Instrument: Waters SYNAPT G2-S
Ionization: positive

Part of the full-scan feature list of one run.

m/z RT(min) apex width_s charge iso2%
462.852 1.22 2.0e2 7 - -
240.941 1.24 5.0e2 32 - -
612.773 1.24 3.7e2 10 - -
488.835 1.24 2.9e2 31 - -
562.788 1.24 2.8e2 14 - -
220.942 1.24 2.6e2 16 - -
381.895 1.24 2.5e2 7 - -
189.914 1.24 2.0e2 10 - -
388.912 1.25 5.8e2 21 - -
296.903 1.25 4.0e2 28 - -
356.876 1.25 3.9e2 8 - -
246.947 1.25 3.6e2 6 - -
324.881 1.25 3.4e2 12 - -
363.862 1.25 3.2e2 13 - -
226.899 1.25 2.3e2 8 - -
385.886 1.25 2.1e2 8 - -
102.997 1.27 5.0e2 72 - -
276.893 1.27 4.1e2 17 - -
311.881 1.27 4.1e2 13 - -
514.878 1.27 3.5e2 24 - -
338.876 1.27 2.9e2 11 - -
374.867 1.27 2.8e2 10 - -
148.949 1.27 2.3e2 26 - -
336.936 1.27 2.3e2 12 - -
474.824 1.29 4.0e2 21 - -
365.870 1.29 3.4e2 31 - -
508.866 1.29 3.3e2 10 - -
182.985 1.29 3.1e2 14 - -
450.870 1.29 2.9e2 12 - -
339.933 1.29 2.9e2 32 - -
352.945 1.29 2.1e2 9 - -
394.877 1.31 4.2e2 39 - -
516.840 1.31 3.9e2 22 - -
213.955 1.31 3.8e2 11 - -
327.919 1.31 3.0e2 30 - -
240.917 1.31 2.7e2 14 - -
295.904 1.31 2.6e2 15 - -
208.913 1.32 3.6e2 14 - -
502.829 1.32 3.3e2 12 - -
197.469 1.32 3.2e2 20 - -
329.885 1.32 3.0e2 6 - -
186.966 1.32 2.8e2 23 - -
420.874 1.32 2.5e2 9 - -
353.854 1.32 2.5e2 14 - -
318.918 1.34 5.1e2 12 - -
439.862 1.34 4.1e2 21 - -
272.886 1.34 2.7e2 45 - -
104.958 1.34 2.3e2 11 - -
432.882 1.34 2.1e2 11 - -
150.113 1.34 1.7e2 9 - -
452.845 1.36 5.9e2 40 - -
352.909 1.36 5.4e2 63 - -
413.868 1.36 3.9e2 19 - -
255.936 1.36 3.3e2 10 - -
181.978 1.36 3.1e2 5 - -
278.969 1.36 3.0e2 18 - -
228.969 1.36 2.5e2 5 - -
562.795 1.36 2.5e2 11 - -
204.026 1.39 4.6e2 11 - -
360.888 1.39 4.5e2 9 - -
364.885 1.39 4.4e2 6 - -
434.846 1.39 3.5e2 7 - -
258.926 1.39 3.5e2 7 - -
269.915 1.39 3.3e2 10 - -
236.928 1.39 3.1e2 11 - -
422.880 1.39 3.1e2 35 - -
432.875 1.39 2.9e2 19 - -
384.877 1.39 2.8e2 18 - -
181.011 1.39 2.7e2 16 - -
514.815 1.39 2.2e2 13 - -
381.896 1.39 1.5e2 12 - -
438.871 1.40 4.7e2 11 - -
173.079 1.40 3.9e2 9 - -
178.972 1.40 3.9e2 17 - -
405.895 1.40 3.8e2 39 - -
512.811 1.40 3.6e2 19 - -
226.951 1.40 2.7e2 16 - -
195.971 1.40 2.6e2 9 - -
204.924 1.40 2.4e2 10 - -
576.818 1.40 2.2e2 16 - -
430.885 1.42 6.0e2 11 - -
372.904 1.42 5.9e2 6 - -
492.825 1.42 4.6e2 26 - -
612.766 1.42 4.3e2 7 - -
336.874 1.42 4.2e2 23 - -
456.899 1.42 3.7e2 29 - -
242.948 1.42 3.5e2 22 - -
454.853 1.42 3.2e2 6 - -
279.908 1.42 3.0e2 13 - -
476.816 1.42 2.8e2 17 - -
220.940 1.42 2.7e2 5 - -
342.908 1.42 2.7e2 17 - -
218.965 1.42 2.6e2 12 - -
126.971 1.42 2.5e2 12 - -
586.837 1.42 2.4e2 16 - -
374.878 1.42 2.3e2 8 - -
396.881 1.42 1.7e2 14 - -
135.005 1.44 3.8e2 41 - -
211.939 1.44 3.6e2 23 - -
454.898 1.44 3.4e2 24 - -
414.836 1.44 2.9e2 6 - -
280.097 1.44 2.8e2 58 - -
240.926 1.44 2.3e2 16 - -
284.934 1.45 5.8e2 25 - -
284.895 1.45 5.7e2 22 - -
328.933 1.45 5.6e2 40 - -
378.903 1.45 4.4e2 19 - -
388.910 1.45 3.7e2 7 - -
540.820 1.45 3.2e2 11 - -
396.268 1.45 2.5e2 14 - -
368.891 1.45 2.5e2 7 - -
198.996 1.45 2.2e2 12 - -
460.868 1.45 2.0e2 9 - -
612.753 1.45 2.0e2 12 - -
394.885 1.47 4.1e2 12 - -
344.905 1.47 3.4e2 13 - -
424.849 1.47 3.3e2 22 - -
322.917 1.47 3.0e2 23 - -
218.926 1.47 3.0e2 11 - -
420.868 1.47 2.8e2 8 - -
294.888 1.47 2.2e2 10 - -
139.989 1.47 2.1e2 12 - -
200.975 1.49 3.0e2 17 - -
140.954 1.49 3.0e2 17 - -
327.928 1.49 2.7e2 7 - -
672.740 1.49 2.4e2 19 - -
301.921 1.49 2.4e2 11 - -
272.931 1.51 5.9e2 13 - -
364.882 1.51 5.4e2 8 - -
384.931 1.51 5.0e2 10 - -
271.911 1.51 4.4e2 26 - -
378.922 1.51 4.1e2 16 - -
400.909 1.51 4.0e2 8 - -
356.887 1.51 3.6e2 16 - -
322.907 1.51 3.1e2 11 - -
371.905 1.51 3.1e2 18 - -
346.937 1.51 3.0e2 8 - -
360.861 1.51 3.0e2 16 - -
222.039 1.51 2.8e2 15 - -
317.935 1.51 2.7e2 13 - -
446.860 1.51 2.3e2 10 - -
219.927 1.51 2.1e2 11 - -
159.994 1.51 1.7e2 19 - -
416.850 1.52 5.5e2 11 - -
158.971 1.52 4.3e2 34 - -
405.900 1.52 3.8e2 8 - -
208.916 1.52 3.8e2 15 - -
199.021 1.52 3.6e2 16 - -
421.836 1.52 3.3e2 7 - -
338.901 1.52 2.6e2 5 - -
355.883 1.52 2.4e2 13 - -
632.767 1.52 1.9e2 6 - -
131.028 1.54 4.4e2 4 - -
318.955 1.54 3.8e2 33 - -
508.865 1.54 3.7e2 11 - -
552.792 1.54 3.5e2 21 - -
329.928 1.54 2.9e2 25 - -
280.946 1.54 2.5e2 8 - -
201.075 1.54 2.3e2 5 - -
248.965 1.54 2.1e2 10 - -
447.860 1.54 2.1e2 5 - -
304.917 1.56 4.2e2 24 - -
512.825 1.56 3.6e2 28 - -
354.906 1.56 3.0e2 7 - -
241.933 1.56 2.8e2 8 - -
246.946 1.56 2.5e2 7 - -
336.967 1.56 2.1e2 12 - -
141.110 1.57 3.6e2 9 - -
214.926 1.57 3.3e2 20 - -
181.047 1.57 2.9e2 25 - -
198.001 1.57 2.8e2 7 - -
353.905 1.57 2.4e2 16 - -
284.938 1.59 5.1e2 10 - -
398.907 1.59 4.4e2 28 - -
366.878 1.59 4.0e2 22 - -
138.977 1.59 3.6e2 10 - -
302.923 1.59 3.5e2 9 - -
270.917 1.59 3.0e2 14 - -
190.981 1.59 2.7e2 7 - -
240.940 1.59 2.5e2 9 - -
237.013 1.59 2.2e2 6 - -
416.864 1.61 4.4e2 10 - -
388.914 1.61 4.3e2 37 - -
220.026 1.61 4.1e2 9 - -
192.028 1.61 4.0e2 13 - -
492.817 1.61 3.4e2 10 - -
361.902 1.61 3.2e2 9 - -
410.895 1.61 3.1e2 15 - -
336.936 1.61 3.1e2 4 - -
406.840 1.61 3.0e2 6 - -
268.923 1.61 2.5e2 9 - -
454.897 1.61 2.1e2 6 - -
180.993 1.61 1.9e2 11 - -
280.910 1.63 3.8e2 8 - -
151.001 1.63 3.6e2 23 - -
228.922 1.63 3.5e2 12 - -
432.850 1.63 3.4e2 28 - -
416.906 1.63 2.2e2 24 - -
182.989 1.63 2.2e2 16 - -
525.839 1.63 2.0e2 14 - -
